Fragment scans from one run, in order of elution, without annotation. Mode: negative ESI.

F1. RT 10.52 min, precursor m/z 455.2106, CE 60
71.0124  98
99.9244  999
100.9244  112
100.9322  155
115.9194  581
116.9199  45
116.9272  342
231.9481  25

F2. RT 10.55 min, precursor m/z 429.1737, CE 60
99.9244  999
100.9252  39
100.9322  251
115.9194  810
116.9272  444
117.9278  33
187.0089  38
242.7706  32
244.1866  34
367.0533  33

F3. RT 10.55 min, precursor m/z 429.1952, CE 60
62.9872  28
92.8618  35
99.9244  999
100.9249  38
100.9321  188
115.9193  870
116.9271  558
117.0885  37
169.8317  44
174.9128  33

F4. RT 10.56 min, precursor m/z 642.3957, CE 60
80.0309  36
93.9474  40
99.9244  999
115.0019  39
115.9193  62
132.0347  45
145.1559  40
264.0619  36
471.9223  37
503.4932  43

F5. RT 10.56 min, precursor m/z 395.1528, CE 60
58.9578  78
78.9817  71
99.9243  979
100.9321  306
115.9195  999
138.1585  71
157.8545  80
303.7440  72

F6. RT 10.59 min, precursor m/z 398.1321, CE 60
67.9837  38
75.0385  49
99.9244  999
118.8984  608
126.1653  46
222.8758  45
287.2610  49
298.8464  52

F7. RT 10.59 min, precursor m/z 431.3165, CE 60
69.9796  137
107.0487  708
114.0396  148
122.0357  273
135.0441  999
288.9096  175
294.2796  171
386.6517  168

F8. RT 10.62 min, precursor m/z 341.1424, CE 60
61.9869  35
73.0070  25
99.9244  886
100.9250  33
100.9320  39
115.9194  104
116.9273  999
117.9274  37
308.2752  32
327.6788  30

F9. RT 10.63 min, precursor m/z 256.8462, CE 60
60.9839  41
61.9398  44
61.9868  51
62.9857  45
77.0867  42
87.9945  57
99.9245  999
116.9272  699
182.1942  42

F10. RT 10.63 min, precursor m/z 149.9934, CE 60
54.8428  122
57.0962  132
58.4400  194
75.0599  150
86.4625  159
91.6517  143
96.8606  148
118.8986  999

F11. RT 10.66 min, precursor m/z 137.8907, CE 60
65.0381  60
93.0330  466
99.9244  999
100.9245  245
101.9226  122
137.8905  114

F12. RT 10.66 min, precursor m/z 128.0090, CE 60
53.0600  676
55.6776  639
78.9013  692
86.5841  820
92.3447  999
108.7925  794
120.3192  887

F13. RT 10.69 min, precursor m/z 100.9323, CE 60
99.9244  999
100.9246  73
100.9323  88
100.9595  12

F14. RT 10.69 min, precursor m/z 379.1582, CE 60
99.9244  999
100.9249  29
100.9323  73
115.9195  198
116.9273  753
117.9275  35

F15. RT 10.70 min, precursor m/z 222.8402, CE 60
80.3087  50
83.1844  51
92.3431  70
92.7143  43
99.7072  43
99.9245  999

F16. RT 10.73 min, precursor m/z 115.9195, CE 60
99.9244  999
100.9245  51
115.9195  84

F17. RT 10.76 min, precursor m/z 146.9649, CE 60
61.9869  999

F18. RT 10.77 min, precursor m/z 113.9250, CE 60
97.9300  999
113.9250  178

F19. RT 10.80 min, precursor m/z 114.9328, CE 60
97.9300  67
99.9245  999

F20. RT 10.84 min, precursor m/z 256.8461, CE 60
83.2504  53
99.9244  999
116.9275  857
133.4103  59

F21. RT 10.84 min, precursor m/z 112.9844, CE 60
97.9300  999

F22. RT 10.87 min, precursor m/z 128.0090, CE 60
52.0453  136
54.3440  161
92.3416  999
99.9244  670
117.8077  158
118.1417  178

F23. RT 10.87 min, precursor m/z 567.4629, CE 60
61.9866  911
151.9088  818
209.9570  962
240.9028  999

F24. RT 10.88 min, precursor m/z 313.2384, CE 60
59.0123  200
99.9246  517
100.9263  62
100.9322  402
115.9195  999
116.9195  108
116.9272  78
225.1873  45
228.8202  45
302.2862  52

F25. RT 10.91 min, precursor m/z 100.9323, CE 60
99.9245  999
100.9246  83
100.9323  88
100.9595  15

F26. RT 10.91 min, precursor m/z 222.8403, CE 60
50.4590  40
52.7154  43
58.3167  45
68.1273  44
73.7084  45
92.3409  66
99.9245  999
100.9247  82
106.2717  51
159.4152  46

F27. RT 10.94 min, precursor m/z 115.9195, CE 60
99.9244  999
100.9246  59
115.9194  86

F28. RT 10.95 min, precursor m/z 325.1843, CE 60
59.0121  136
79.9556  108
81.0796  93
133.0644  453
160.0740  95
183.0130  126
197.0267  999

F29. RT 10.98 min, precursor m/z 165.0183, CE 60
61.4058  658
66.0084  779
70.0308  916
78.1038  999
101.7650  874

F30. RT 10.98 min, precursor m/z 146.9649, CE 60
61.9869  999

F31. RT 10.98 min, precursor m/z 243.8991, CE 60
61.9869  999
99.9245  31

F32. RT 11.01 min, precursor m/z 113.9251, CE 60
97.9300  999
113.9249  187

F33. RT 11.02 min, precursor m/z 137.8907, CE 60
93.0331  267
94.0363  27
99.9245  999
100.9245  348
101.9228  158
101.9289  41
137.8906  131

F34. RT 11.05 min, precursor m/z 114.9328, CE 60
97.9300  45
99.9244  999

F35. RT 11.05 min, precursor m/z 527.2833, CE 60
96.0749  37
99.9245  427
100.9321  288
115.9195  999
116.9274  150
346.7617  36
410.9975  43
428.1685  39
484.2918  36
488.4219  42

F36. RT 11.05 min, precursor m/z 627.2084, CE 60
61.9869  66
99.9245  999
100.0453  31
229.1043  34
269.0310  34
271.7581  31
305.9696  32
317.8510  36
380.0515  32
521.0496  39

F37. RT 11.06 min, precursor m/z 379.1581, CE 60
61.9871  70
99.9244  986
100.9248  65
104.9879  49
115.9193  261
116.9273  999
147.0689  53

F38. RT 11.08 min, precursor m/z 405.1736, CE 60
61.9870  105
92.9950  100
99.9245  999
116.9273  763
220.9790  92
284.0818  116

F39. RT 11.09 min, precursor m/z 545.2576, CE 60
61.9872  29
99.9244  999
100.9247  20
111.9490  20
115.9193  185
116.9274  220
149.0595  31
290.2462  22
475.3685  26

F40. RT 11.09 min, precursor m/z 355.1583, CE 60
61.9869  125
62.9319  61
99.9245  840
115.9191  126
116.9273  999
122.9360  64
158.8610  62
217.7871  59
291.2271  69
303.7730  61

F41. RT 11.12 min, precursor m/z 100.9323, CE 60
83.9292  77
100.9323  999

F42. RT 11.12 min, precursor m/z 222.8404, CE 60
61.9870  39
93.0328  61
99.9244  999
100.9248  47

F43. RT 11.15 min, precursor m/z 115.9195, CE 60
99.9244  999
100.9245  68
115.9194  115

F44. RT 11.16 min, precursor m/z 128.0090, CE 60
65.4937  247
72.7300  287
88.4820  284
99.2601  256
99.9247  999

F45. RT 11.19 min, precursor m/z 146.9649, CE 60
61.9869  999

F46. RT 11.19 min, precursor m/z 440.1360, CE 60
55.9448  92
61.9868  127
96.9335  82
99.8981  81
99.9244  931
115.9195  74
116.9275  999
117.9271  91
140.0701  92
281.3286  84

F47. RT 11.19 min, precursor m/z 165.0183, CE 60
61.8102  712
65.9717  739
72.1445  821
79.9185  864
136.1734  999
160.6230  949

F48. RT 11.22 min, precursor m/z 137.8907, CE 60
65.9218  22
73.9241  22
87.9114  26
93.0332  107
99.9244  999
100.9246  308
101.9227  133
101.9286  33
137.8907  117

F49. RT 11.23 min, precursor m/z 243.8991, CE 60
61.9869  999

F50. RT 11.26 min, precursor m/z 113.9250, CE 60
97.9299  999
113.9249  232

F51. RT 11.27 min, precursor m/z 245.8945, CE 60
61.9870  999

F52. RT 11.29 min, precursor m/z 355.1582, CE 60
61.9869  61
99.9244  878
100.9249  57
100.9321  71
115.9195  162
116.9273  999
117.9281  74
199.9578  40

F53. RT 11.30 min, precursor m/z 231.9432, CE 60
61.9869  999
116.9194  27
134.8939  33

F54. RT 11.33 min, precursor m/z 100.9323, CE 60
99.9244  999
100.9246  85
100.9323  88
100.9596  17

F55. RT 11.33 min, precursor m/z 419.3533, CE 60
61.9870  957
81.0333  999
86.8948  788
218.1135  740
338.1126  837

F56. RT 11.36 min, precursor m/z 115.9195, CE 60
99.9244  999
100.9244  66
115.9193  105

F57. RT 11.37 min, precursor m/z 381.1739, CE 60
99.9244  937
100.9246  48
100.9321  57
115.9193  210
116.9273  999
117.9273  74

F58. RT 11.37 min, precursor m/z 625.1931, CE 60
61.9869  38
99.9244  999
100.9243  30
232.9799  23
236.2441  20
378.7006  24
521.0410  32
527.2156  24

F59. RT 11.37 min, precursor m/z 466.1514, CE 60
61.9870  37
96.9586  51
99.9244  916
100.9321  31
115.9193  189
116.9273  999
220.1807  21

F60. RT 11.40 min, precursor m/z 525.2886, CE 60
65.0360  82
99.9243  999
100.9324  87
102.9192  91
115.9194  598
116.9272  657
130.0017  86
343.2237  83
474.3041  89
497.9455  102

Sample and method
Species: Rattus norvegicus
Instrument: Thermo Q Exactive Orbitrap
Health: healthy control
Material: feces
Treatment: normal saline (control)
Sample: sample source: normal saline; duration: 2 weeks; concentration: 0.90%
Data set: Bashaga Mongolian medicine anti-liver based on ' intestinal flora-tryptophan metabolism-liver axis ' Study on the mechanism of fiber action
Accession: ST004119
